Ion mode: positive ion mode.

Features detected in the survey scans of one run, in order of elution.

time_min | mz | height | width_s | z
5.91 | 240.099 | 4.5e3 | 3 | -
5.91 | 271.656 | 4.5e3 | 3 | 2
5.92 | 621.290 | 4.1e3 | 5 | -
5.92 | 291.646 | 1.1e4 | 3 | 2
5.93 | 566.314 | 3.9e3 | 2 | -
5.93 | 255.942 | 1.0e4 | 3 | -
5.93 | 442.352 | 9.2e3 | 3 | 1
5.93 | 125.087 | 3.9e3 | 2 | -
5.94 | 167.549 | 3.8e3 | 70 | -
5.95 | 231.904 | 5.1e3 | 2 | -
5.95 | 126.995 | 4.6e3 | 2 | -
5.95 | 81.520 | 2.2e4 | 128 | -
5.95 | 255.945 | 1.1e4 | 25 | -
5.96 | 272.936 | 7.1e3 | 4 | -
5.96 | 260.638 | 8.5e3 | 3 | -
5.96 | 126.990 | 4.1e3 | 4 | -
5.97 | 526.291 | 2.8e4 | 3 | 1
5.98 | 303.646 | 1.1e4 | 3 | 2
5.99 | 579.291 | 1.6e4 | 4 | 1
5.99 | 619.285 | 1.0e4 | 3 | -
5.99 | 337.274 | 2.3e4 | 4 | 1
5.99 | 500.272 | 2.3e4 | 3 | 1
5.99 | 516.238 | 1.9e4 | 3 | -
5.99 | 635.249 | 1.4e4 | 4 | -
5.99 | 460.280 | 1.3e4 | 3 | 1
5.99 | 478.514 | 1.1e4 | 2 | -
5.99 | 619.278 | 1.1e4 | 5 | 1
5.99 | 318.130 | 6.6e3 | 5 | 2
5.99 | 561.283 | 5.1e3 | 5 | 1
6.00 | 258.623 | 2.2e4 | 3 | 2
6.00 | 479.187 | 1.6e4 | 4 | -
6.00 | 457.398 | 1.0e4 | 3 | 1
6.00 | 497.196 | 1.0e4 | 3 | 1
6.00 | 524.273 | 9.9e3 | 2 | -
6.00 | 455.185 | 8.3e3 | 3 | 1
6.00 | 540.240 | 5.4e3 | 2 | -
6.01 | 361.273 | 2.0e4 | 4 | 1
6.01 | 270.622 | 7.3e3 | 2 | -
6.01 | 518.291 | 5.6e3 | 3 | 2
6.01 | 585.281 | 5.2e3 | 6 | -
